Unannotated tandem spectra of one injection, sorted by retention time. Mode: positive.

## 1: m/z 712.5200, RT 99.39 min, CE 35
227.206:15 277.319:12 309.191:14 323.372:29 334.844:15 347.356:35 367.269:20 369.449:18 393.077:12 409.320:17 417.868:14 419.196:12 463.542:17 505.396:13 532.602:20 537.504:21 545.507:100 577.246:14 595.661:12 623.419:12 627.429:40 632.535:13 635.172:15 645.378:57 646.092:9 659.139:12 663.398:17 694.326:10

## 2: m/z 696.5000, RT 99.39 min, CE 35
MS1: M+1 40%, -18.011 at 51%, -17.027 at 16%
272.280:31 325.222:16 361.130:26 419.326:12 445.044:20 529.626:9 561.823:9 609.660:7 619.794:13 625.766:9 635.917:9 643.476:28 647.291:12 661.409:67 664.374:65 665.515:100 678.419:9

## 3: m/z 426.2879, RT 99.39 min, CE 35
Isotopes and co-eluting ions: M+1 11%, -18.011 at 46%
147.041:7 182.080:5 197.223:9 217.259:7 219.027:4 261.130:7 261.870:8 281.288:9 313.111:4 315.324:11 330.846:12 359.143:6 366.306:6 370.283:9 377.093:7 380.369:8 384.808:10 390.326:6 391.066:23 395.078:16 395.982:8 405.401:5 408.143:100 417.233:4

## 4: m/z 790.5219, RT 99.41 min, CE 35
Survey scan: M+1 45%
491.439:5 613.501:6 614.456:18 631.685:20 632.485:32 654.514:43 672.183:20 736.453:15 753.707:10 754.446:84 771.914:14 772.519:100

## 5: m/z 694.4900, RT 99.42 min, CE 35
607.416:6 663.423:100

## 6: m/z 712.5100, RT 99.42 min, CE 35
227.065:12 269.172:12 351.230:12 423.401:30 463.443:38 477.479:13 487.664:11 503.269:11 505.318:28 509.596:13 523.144:12 527.175:10 531.717:12 545.446:100 559.445:29 563.385:19 577.415:70 608.664:12 626.483:19 627.491:82 644.528:29 645.467:63 658.733:10 659.482:37 677.210:70 681.007:15 693.986:16 694.845:31

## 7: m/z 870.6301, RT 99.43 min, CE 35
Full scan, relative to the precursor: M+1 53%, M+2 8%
383.397:61 432.203:33 525.416:58 543.544:43 545.668:34 546.471:37 557.615:27 559.500:37 560.420:32 562.569:21 563.574:55 597.805:25 662.646:23 683.639:22 685.558:30 694.747:24 699.586:100 702.727:70 732.357:46 769.180:34 771.570:20 785.904:60 810.757:71 816.819:31 823.902:20 834.538:48 852.594:51 853.630:33

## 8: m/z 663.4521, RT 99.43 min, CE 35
198.847:5 468.379:4 551.402:50 607.281:100 627.748:5

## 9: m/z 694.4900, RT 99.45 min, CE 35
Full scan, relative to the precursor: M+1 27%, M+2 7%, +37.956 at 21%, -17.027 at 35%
607.377:8 609.595:4 663.299:100

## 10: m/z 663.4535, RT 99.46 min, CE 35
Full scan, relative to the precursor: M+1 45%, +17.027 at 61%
327.399:10 495.381:8 551.369:57 607.452:100 645.466:6

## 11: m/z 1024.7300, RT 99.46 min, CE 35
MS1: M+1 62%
596.574:80 657.816:100 672.067:48 693.558:39 696.559:88 715.623:84 769.316:31 835.904:19 939.420:33 952.871:19 957.414:33 1007.335:65

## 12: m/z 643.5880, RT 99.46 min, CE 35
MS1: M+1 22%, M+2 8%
410.865:4 424.460:4 427.075:7 460.460:5 471.003:8 477.752:5 490.234:5 515.624:4 529.419:8 537.569:5 545.221:6 569.716:6 589.770:7 607.471:32 612.610:6 625.011:12 625.624:100 626.619:11

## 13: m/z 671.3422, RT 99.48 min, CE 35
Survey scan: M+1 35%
271.145:100 653.477:12

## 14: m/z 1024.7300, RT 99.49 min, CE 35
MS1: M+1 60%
382.850:17 477.275:42 492.448:32 590.188:16 615.315:16 639.843:58 681.896:36 701.732:14 714.815:31 715.615:37 717.695:14 753.445:21 866.460:16 929.556:54 950.468:17 962.349:24 964.588:42 1006.814:100

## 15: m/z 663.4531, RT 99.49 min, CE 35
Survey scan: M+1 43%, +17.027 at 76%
327.332:6 495.235:4 551.254:47 607.304:100

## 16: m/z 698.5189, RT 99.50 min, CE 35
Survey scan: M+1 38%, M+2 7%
349.407:33 351.224:49 367.310:13 389.233:12 405.300:44 463.190:17 491.952:16 509.550:16 511.452:16 525.609:13 527.406:25 528.529:22 530.097:19 537.274:16 546.495:29 571.396:15 582.393:18 585.274:18 586.764:19 587.445:52 601.433:33 629.287:13 647.531:13 666.040:15 669.776:16 681.728:65 682.560:100 683.602:37

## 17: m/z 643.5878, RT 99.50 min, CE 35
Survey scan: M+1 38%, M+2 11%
311.203:6 431.260:4 514.788:8 565.383:13 583.028:8 597.369:5 607.686:17 612.370:13 625.511:100

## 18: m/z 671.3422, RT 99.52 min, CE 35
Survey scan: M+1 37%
271.063:100 653.337:4

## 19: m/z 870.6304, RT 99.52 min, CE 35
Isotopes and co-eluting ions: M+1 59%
353.175:6 541.475:25 542.408:6 545.394:7 559.565:51 560.609:7 561.493:34 563.485:26 564.642:7 577.274:11 578.103:8 579.747:11 632.204:6 650.863:8 678.231:7 683.626:20 695.633:17 699.490:100 700.638:13 739.519:19 745.313:7 757.887:6 769.813:13 771.566:22 810.850:9 827.524:19 853.614:21 855.027:14

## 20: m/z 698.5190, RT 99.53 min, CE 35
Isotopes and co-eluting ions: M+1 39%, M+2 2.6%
269.106:26 356.268:15 373.340:75 389.469:17 405.281:30 407.481:30 423.439:27 456.757:17 507.461:20 525.814:16 527.753:17 545.536:18 560.511:18 572.429:30 583.566:15 585.346:21 586.518:28 601.403:67 610.638:25 615.648:30 633.489:19 647.496:25 653.843:18 664.902:19 673.926:19 681.661:16 682.776:87 683.506:100

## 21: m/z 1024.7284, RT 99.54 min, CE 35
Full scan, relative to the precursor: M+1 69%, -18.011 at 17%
491.189:9 695.971:25 698.488:74 699.434:15 700.508:44 716.815:100 731.821:60 756.738:15 938.962:20 1006.523:81

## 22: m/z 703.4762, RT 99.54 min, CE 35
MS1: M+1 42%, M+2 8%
221.117:7 315.280:8 335.206:50 336.200:13 374.312:8 391.299:61 439.183:6 463.389:10 492.359:8 504.489:14 527.339:7 531.515:8 545.414:16 558.570:7 563.466:9 566.988:10 573.414:9 580.324:7 589.463:30 602.976:14 603.593:62 649.250:12 653.433:14 660.413:9 667.688:7 684.767:27 685.537:100 686.428:43

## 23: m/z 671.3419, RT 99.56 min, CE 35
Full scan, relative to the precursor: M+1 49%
271.114:100

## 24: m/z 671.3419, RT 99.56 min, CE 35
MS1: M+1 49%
271.068:100 272.070:37 653.449:8 654.518:10 655.347:21

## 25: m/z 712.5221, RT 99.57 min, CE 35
227.184:7 275.243:6 351.402:20 383.257:14 423.267:22 463.384:18 477.439:8 487.710:6 491.430:5 493.518:6 505.359:33 527.459:22 530.424:6 544.383:8 545.500:100 559.482:8 563.448:18 577.400:37 595.031:6 625.555:7 627.505:26 645.432:39 653.715:8 659.466:10 663.203:10 677.438:20 693.781:8 694.667:16

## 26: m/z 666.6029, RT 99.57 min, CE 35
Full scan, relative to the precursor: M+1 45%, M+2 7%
309.307:32 328.714:24 384.474:34 388.231:36 452.225:10 469.337:23 493.551:46 517.546:25 534.544:39 537.402:16 539.664:27 542.169:52 553.379:26 554.310:19 562.635:9 599.220:17 606.430:10 609.193:20 610.370:100 617.313:19 622.430:17 624.798:58 625.440:30 630.693:15 635.750:25 637.485:16 648.581:63 649.820:9

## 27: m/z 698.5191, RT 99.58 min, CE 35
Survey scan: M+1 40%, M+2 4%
373.305:17 391.678:15 392.452:11 405.315:36 437.497:12 456.496:14 471.389:11 528.764:16 547.690:23 559.585:21 565.235:14 571.525:27 572.612:17 573.656:12 585.428:51 586.667:24 601.559:28 614.398:26 617.399:11 630.048:16 631.722:11 664.777:25 665.574:14 676.890:15 680.822:16 681.750:79 682.750:100 683.505:16

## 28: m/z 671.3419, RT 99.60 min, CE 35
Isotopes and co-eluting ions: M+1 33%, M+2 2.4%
271.108:100 272.194:37 653.437:6 654.618:11 655.426:9

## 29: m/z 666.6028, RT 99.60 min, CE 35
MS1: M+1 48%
329.326:32 341.170:20 356.984:17 408.180:30 425.407:24 433.370:21 441.110:25 459.396:20 493.706:12 495.190:22 498.506:14 511.246:17 524.530:11 537.131:13 552.304:17 553.397:37 554.328:12 589.583:19 598.796:12 599.431:13 601.677:14 607.679:46 609.021:27 610.477:28 619.944:36 647.679:72 648.417:100 649.485:24

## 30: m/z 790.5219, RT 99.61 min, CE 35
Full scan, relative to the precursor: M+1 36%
492.409:4 579.212:4 614.499:18 615.433:22 632.369:43 633.210:52 654.709:20 655.569:31 672.268:15 673.376:19 737.532:16 754.665:37 755.534:81 772.776:72 773.512:100

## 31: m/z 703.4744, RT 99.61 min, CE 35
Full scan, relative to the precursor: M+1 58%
314.712:9 335.239:88 343.071:7 351.245:13 372.259:7 383.197:10 391.286:100 425.203:7 434.335:7 450.899:10 463.359:7 491.178:14 503.294:11 505.888:12 523.502:7 545.262:13 563.478:33 567.020:15 575.394:8 577.531:28 589.442:61 603.426:60 604.447:11 641.184:8 650.345:14 653.523:16 685.367:89 686.380:39

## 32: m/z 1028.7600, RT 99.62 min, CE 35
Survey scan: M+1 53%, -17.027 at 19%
491.541:22 586.506:35 587.667:8 600.485:35 680.806:16 686.948:13 698.623:100 699.589:54 700.699:18 701.659:32 702.510:43 703.818:9 704.796:7 716.613:30 717.739:35 718.503:37 734.609:65 735.719:27 830.465:9 853.446:38 902.612:14 928.673:87 930.552:5 931.867:12 968.889:8 1010.531:23 1011.643:18

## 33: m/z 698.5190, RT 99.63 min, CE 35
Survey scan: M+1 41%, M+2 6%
351.224:20 369.204:27 391.071:29 396.392:16 405.317:40 423.222:49 425.384:14 454.978:16 491.119:17 505.448:31 509.534:14 523.521:21 527.755:28 545.417:56 563.336:24 571.432:45 585.513:73 613.416:33 627.470:42 631.439:18 635.675:23 645.445:49 648.363:28 663.369:42 666.334:14 679.504:26 680.409:100 681.531:27

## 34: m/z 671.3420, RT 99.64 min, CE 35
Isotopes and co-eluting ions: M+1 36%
271.143:100 272.192:37 653.607:9 654.697:5 655.416:13

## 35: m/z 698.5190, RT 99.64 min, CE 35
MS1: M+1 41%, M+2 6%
331.132:26 349.354:24 391.324:10 403.296:14 405.006:25 405.686:9 407.932:15 417.286:18 455.676:13 473.293:11 489.213:9 503.544:9 510.663:11 511.412:15 527.412:67 545.422:18 567.407:14 571.464:26 585.421:66 586.497:12 599.640:25 602.448:9 607.539:9 613.558:31 626.496:10 664.102:19 681.524:100 682.334:12

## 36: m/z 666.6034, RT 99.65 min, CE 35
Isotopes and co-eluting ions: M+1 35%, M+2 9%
351.436:8 365.404:9 420.375:11 434.389:17 506.936:18 508.155:18 525.318:9 526.672:13 529.705:24 534.600:14 553.120:10 554.334:28 566.066:26 568.594:11 585.356:10 588.386:12 592.098:16 599.467:15 606.610:14 607.875:16 609.211:18 610.562:20 613.357:12 617.483:22 625.386:17 631.443:21 648.432:100 649.778:9

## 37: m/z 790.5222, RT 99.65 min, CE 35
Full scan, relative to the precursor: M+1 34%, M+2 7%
491.414:4 547.460:5 591.521:4 613.974:5 614.676:24 615.497:5 632.429:34 633.397:22 654.346:19 655.585:25 672.296:8 673.397:7 737.425:10 745.584:4 754.358:10 755.457:67 760.678:6 772.616:35 773.476:100

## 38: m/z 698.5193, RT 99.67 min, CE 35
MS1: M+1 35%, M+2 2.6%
403.253:9 405.167:14 463.339:15 481.826:16 491.280:10 505.494:40 527.644:18 543.609:12 545.452:22 559.612:10 563.388:31 571.568:38 573.937:11 585.513:50 597.518:12 600.897:14 613.573:15 615.625:15 619.225:14 627.518:31 629.602:14 645.413:100 663.397:96 666.282:16 667.297:12 671.766:16 680.374:21 681.308:11

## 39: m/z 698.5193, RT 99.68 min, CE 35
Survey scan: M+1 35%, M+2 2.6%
252.239:19 333.302:14 369.205:13 405.325:48 436.409:12 455.538:15 475.534:17 492.477:13 505.361:19 506.091:29 511.367:18 527.339:50 545.604:23 546.369:20 571.485:27 585.116:15 585.831:37 595.525:14 613.632:26 627.740:13 628.448:13 629.640:14 643.804:13 655.803:13 663.180:14 680.647:13 681.550:100 682.365:15

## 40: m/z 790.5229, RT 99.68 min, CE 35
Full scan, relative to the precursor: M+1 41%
492.362:12 532.339:7 591.325:5 614.431:29 615.419:14 632.171:21 633.384:16 654.505:8 655.470:26 672.194:7 673.318:18 737.415:9 754.862:17 755.471:55 772.694:12 773.429:100 774.619:7

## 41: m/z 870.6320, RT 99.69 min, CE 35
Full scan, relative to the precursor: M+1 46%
271.114:12 284.216:7 527.593:11 541.425:24 543.704:7 559.501:36 561.609:6 563.343:39 564.442:19 577.781:14 578.525:6 601.261:10 683.663:25 699.522:100 700.540:12 717.647:9 722.545:6 735.096:8 769.546:7 773.954:6 785.603:15 791.800:9 800.365:6 808.140:6 835.282:16 835.900:10 841.082:13 853.664:99

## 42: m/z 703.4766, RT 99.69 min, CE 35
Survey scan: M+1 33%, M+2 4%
272.169:7 315.330:10 335.304:100 351.207:5 353.415:11 389.233:6 391.416:88 405.198:8 410.962:6 464.407:5 477.449:8 489.462:6 503.367:6 545.262:6 558.340:7 563.607:36 564.725:8 566.982:8 568.103:10 573.673:6 577.356:15 585.637:6 589.565:58 603.587:63 604.685:8 674.582:7 685.276:85 686.393:36

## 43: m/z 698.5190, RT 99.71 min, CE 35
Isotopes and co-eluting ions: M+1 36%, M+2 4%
331.268:45 351.207:50 397.968:17 405.445:26 426.407:28 463.281:49 527.457:29 544.271:49 563.187:37 571.404:30 601.538:100 626.394:19 627.766:17 639.470:41 645.567:61

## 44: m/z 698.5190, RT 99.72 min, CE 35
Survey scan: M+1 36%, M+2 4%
224.910:17 311.096:18 349.386:30 353.431:18 366.294:15 389.346:19 403.317:31 405.247:33 424.256:29 471.366:28 527.594:25 545.506:21 546.434:22 559.515:21 569.610:43 571.416:63 585.451:69 597.291:31 599.595:27 601.611:18 613.445:32 629.419:16 646.489:46 664.227:36 667.587:50 681.111:55 681.739:100 682.609:14

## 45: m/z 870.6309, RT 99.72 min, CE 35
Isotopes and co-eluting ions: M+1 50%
333.252:16 346.288:9 349.265:8 420.896:7 483.682:7 528.266:13 543.422:8 545.460:14 559.493:40 560.507:6 561.296:11 563.630:89 567.420:14 578.398:10 579.495:6 583.772:10 584.449:10 643.634:6 646.740:8 699.663:100 732.605:7 759.773:12 802.495:12 807.490:9 808.649:9 828.619:9 853.602:50 854.472:18

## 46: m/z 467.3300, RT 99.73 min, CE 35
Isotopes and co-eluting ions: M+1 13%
188.079:28 205.084:36 355.250:4 392.374:29 404.362:38 421.387:100 423.520:25 432.453:16 439.458:26 449.342:82 450.435:4

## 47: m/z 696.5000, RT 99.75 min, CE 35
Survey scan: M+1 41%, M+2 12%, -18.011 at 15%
370.345:8 473.272:8 498.905:5 529.509:14 543.039:7 561.666:16 593.038:4 607.148:12 608.254:7 625.599:13 629.640:8 643.689:58 647.051:5 648.848:9 660.961:24 661.608:41 664.352:100 665.523:97 673.109:5 678.529:24 679.432:13

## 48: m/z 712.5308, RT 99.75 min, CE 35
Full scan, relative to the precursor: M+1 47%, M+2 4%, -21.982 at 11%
227.026:8 351.368:16 363.081:7 423.292:24 435.395:7 445.492:15 449.419:7 453.381:7 463.391:20 487.460:9 505.395:47 517.456:9 521.489:11 523.014:9 527.514:11 545.550:100 559.335:19 563.341:24 577.521:31 627.563:33 641.496:9 644.512:15 645.649:53 659.346:10 662.605:11 663.527:15 676.716:9 677.488:12

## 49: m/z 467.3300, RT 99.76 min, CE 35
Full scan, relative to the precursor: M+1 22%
188.032:18 205.097:40 355.362:6 383.235:5 392.373:29 404.369:36 421.382:100 422.424:11 423.457:23 432.359:16 439.477:25 449.389:81 450.430:4

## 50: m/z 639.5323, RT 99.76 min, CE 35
389.164:4 439.445:100 456.538:5 457.179:33 611.594:4 621.508:5

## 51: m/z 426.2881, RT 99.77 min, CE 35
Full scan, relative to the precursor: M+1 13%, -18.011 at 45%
141.121:28 156.815:4 193.073:4 200.133:13 218.938:6 231.939:7 237.058:12 241.032:19 254.001:14 267.081:12 283.107:12 300.301:33 302.891:17 339.382:6 347.272:11 351.208:10 366.730:12 370.250:11 377.332:4 380.053:15 382.171:8 385.115:32 390.369:12 391.125:35 408.226:100 409.413:40

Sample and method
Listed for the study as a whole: food metagenome, blank sample
MS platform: LTQ-FT (Thermo Fisher Scientific)
Sample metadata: organism: food metagenome; food: Tofu
Study: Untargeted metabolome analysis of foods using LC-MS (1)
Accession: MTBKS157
